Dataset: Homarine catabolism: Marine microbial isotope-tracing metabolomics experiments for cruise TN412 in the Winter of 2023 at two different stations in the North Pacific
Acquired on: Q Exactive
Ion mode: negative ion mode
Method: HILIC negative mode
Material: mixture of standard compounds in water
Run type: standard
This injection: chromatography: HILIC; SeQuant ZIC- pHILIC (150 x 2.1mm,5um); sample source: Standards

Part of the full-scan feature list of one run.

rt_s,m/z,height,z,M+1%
689,145.051,1.0e5,-,-
689,148.051,8.8e4,-,-
689,141.000,8.6e4,-,-
689,121.051,7.8e4,-,-
689,118.040,6.7e4,-,-
690,283.629,4.4e4,-,-
690,215.009,3.4e4,-,-
691,61.002,1.4e5,-,-
692,152.970,6.6e4,-,-
692,125.005,4.9e4,-,-
692,135.970,4.1e4,-,-
693,221.978,1.1e5,-,-
693,141.000,8.9e4,-,-
693,239.988,5.5e4,-,-
693,212.018,5.3e4,-,-
693,157.011,4.1e4,-,-
693,199.170,3.6e4,-,-
693,223.976,3.0e4,-,-
694,163.987,1.3e5,-,-
694,194.905,8.5e4,-,-
695,181.997,8.1e4,-,-
695,297.979,6.7e4,-,-
695,289.002,5.0e4,-,-
695,115.003,3.3e4,-,-
695,221.990,3.0e4,-,-
695,226.952,2.9e4,-,-
696,134.960,9.0e4,-,-
696,169.097,2.9e4,-,-
696,124.083,2.8e4,-,-
696,125.006,5.6e4,-,-
696,298.980,4.5e4,-,-
696,256.236,3.7e4,-,-
697,94.992,4.1e4,-,-
698,61.027,7.5e4,-,-
698,212.133,4.9e4,-,-
698,222.979,2.5e4,-,-
699,211.912,4.0e4,-,-
699,164.997,3.9e4,-,-
699,78.918,3.3e4,-,-
700,228.081,1.4e5,-,-
700,138.952,9.8e4,-,-
700,157.061,6.7e4,-,-
700,126.020,4.5e4,-,-
700,107.049,2.6e4,-,-
701,61.017,1.0e5,-,-
702,311.898,3.4e4,-,-
703,92.024,1.3e5,-,-
703,86.024,7.9e4,-,-
703,302.911,6.0e4,-,-
703,282.925,3.7e4,-,-
703,161.045,3.4e4,-,-
703,74.024,3.4e4,-,-
703,133.032,2.7e4,-,-
704,219.175,4.4e4,-,-
704,300.924,4.0e4,-,-
704,145.123,3.5e4,-,-
705,106.980,4.0e4,-,-
706,141.001,1.2e5,-,-
706,255.923,3.1e4,-,-
708,214.081,1.6e5,-,-
708,169.098,3.7e4,-,-
708,311.398,3.0e4,-,-
708,256.922,4.0e4,-,-
709,61.004,4.5e4,-,-
710,118.050,1.6e5,-,-
710,216.021,4.8e4,-,-
710,274.012,3.9e4,-,-
711,158.030,9.5e4,-,-
711,199.170,4.5e4,-,-
711,174.974,3.7e4,-,-
712,165.019,8.6e4,-,-
712,230.955,3.0e4,-,-
713,257.948,3.6e4,-,-
713,275.012,3.1e4,-,-
714,157.051,6.0e4,-,-
714,93.017,2.4e4,-,-
715,156.000,7.3e4,-,-
716,115.003,3.4e4,-,-
717,114.935,3.2e4,-,-
717,180.958,2.8e4,-,-
717,194.970,2.5e4,-,-
719,134.984,2.9e4,-,-
720,82.040,8.4e4,-,-
720,235.031,5.9e4,-,-
720,110.035,5.8e4,-,-
720,173.977,3.0e4,-,-
720,288.958,2.7e4,-,-
720,80.916,4.6e4,-,-
720,137.940,4.3e4,-,-
721,61.004,5.9e4,-,-
721,129.055,3.9e4,-,-
721,157.997,2.5e4,-,-
722,256.424,3.1e4,-,-
723,61.002,7.1e4,-,-
723,74.024,2.7e4,-,-
724,293.045,9.0e4,-,-
724,255.923,4.4e4,-,-
725,71.013,4.2e4,-,-
725,215.010,2.8e4,-,-
726,174.940,3.7e4,-,-
727,151.039,4.6e4,-,-
727,87.008,4.1e4,-,-
728,78.966,3.0e4,-,-
728,135.035,2.1e4,-,-
729,212.132,5.0e4,-,-
729,220.945,4.1e4,-,-
729,208.950,3.5e4,-,-
731,121.040,3.0e4,-,-
732,82.960,2.9e4,-,-
735,88.039,1.0e5,-,-
735,702.082,3.7e4,-,-
735,154.947,4.0e4,-,-
735,684.074,3.5e4,-,-
735,228.070,2.8e4,-,-
736,244.017,5.9e4,-,-
736,135.970,4.3e4,-,-
736,170.996,3.8e4,-,-
738,186.025,9.8e4,-,-
738,87.008,4.2e4,-,-
738,211.278,3.8e4,-,-
738,85.028,1.1e5,-,-
738,65.013,9.1e4,-,-
738,123.055,4.9e4,-,-
738,82.040,4.4e4,-,-
738,86.024,4.1e4,-,-
739,83.024,1.5e5,-,-
739,102.055,1.5e5,-,-
739,101.023,1.1e5,-,-
739,92.024,7.6e4,-,-
739,61.027,7.0e4,-,-
740,214.080,1.7e5,-,-
740,61.004,5.6e4,-,-
740,309.979,4.4e4,-,-
740,226.950,2.7e4,-,-
741,226.103,1.0e5,-,-
741,134.046,6.9e4,-,-
741,305.059,4.9e4,-,-
741,123.901,3.4e4,-,-
741,82.960,3.1e4,-,-
742,251.988,6.5e4,-,-
742,155.017,3.4e4,-,-
742,339.905,3.0e4,-,-
743,128.034,6.5e4,-,-
744,61.027,7.7e4,-,-
744,386.036,5.3e4,-,-
744,219.175,4.3e4,-,-
744,215.010,3.4e4,-,-
745,193.998,1.3e5,-,-
745,265.080,5.5e4,-,-
745,157.011,3.9e4,-,-
746,212.017,5.0e4,-,-
746,96.969,4.9e4,-,-
746,129.055,3.8e4,-,-
747,228.036,8.6e4,-,-
748,80.916,3.6e4,-,-
749,174.940,3.2e4,-,-
750,141.001,1.2e5,-,-
750,170.045,9.8e4,-,-
750,326.007,4.4e4,-,-
751,268.017,5.4e4,-,-
751,71.013,4.4e4,-,-
751,226.950,3.2e4,-,-
752,105.045,1.4e5,-,-
752,136.051,1.3e5,-,-
752,134.035,1.0e5,-,-
752,81.045,8.9e4,-,-
752,121.040,5.9e4,-,-
752,212.132,5.4e4,-,-
753,154.947,3.0e4,-,-
753,211.278,2.9e4,-,-
754,191.982,1.3e5,-,-
754,147.029,4.3e4,-,-
754,165.040,2.8e4,-,-
755,61.004,6.8e4,-,-
755,171.138,5.8e4,-,-
755,124.093,2.9e4,-,-
756,243.018,5.5e4,-,-
756,283.629,4.1e4,-,-
757,82.960,3.1e4,-,-
758,61.027,6.9e4,-,-
758,79.956,6.8e4,-,-
758,157.011,4.0e4,-,-
758,114.934,3.4e4,-,-
758,135.982,3.2e4,-,-
759,212.017,4.8e4,-,-
761,140.018,1.3e5,-,-
761,139.025,9.4e4,-,-
761,178.002,6.9e4,-,-
761,196.013,4.7e4,-,-
761,311.995,4.2e4,-,-
761,215.009,3.5e4,-,-
762,254.004,4.2e4,-,-
762,139.022,3.8e4,-,-
764,258.944,3.4e4,-,-
764,256.922,3.3e4,-,-
764,221.445,3.3e4,-,-
764,169.098,2.7e4,-,-
765,214.080,1.6e5,-,-
765,157.051,1.5e5,-,-
765,136.051,1.5e5,-,-
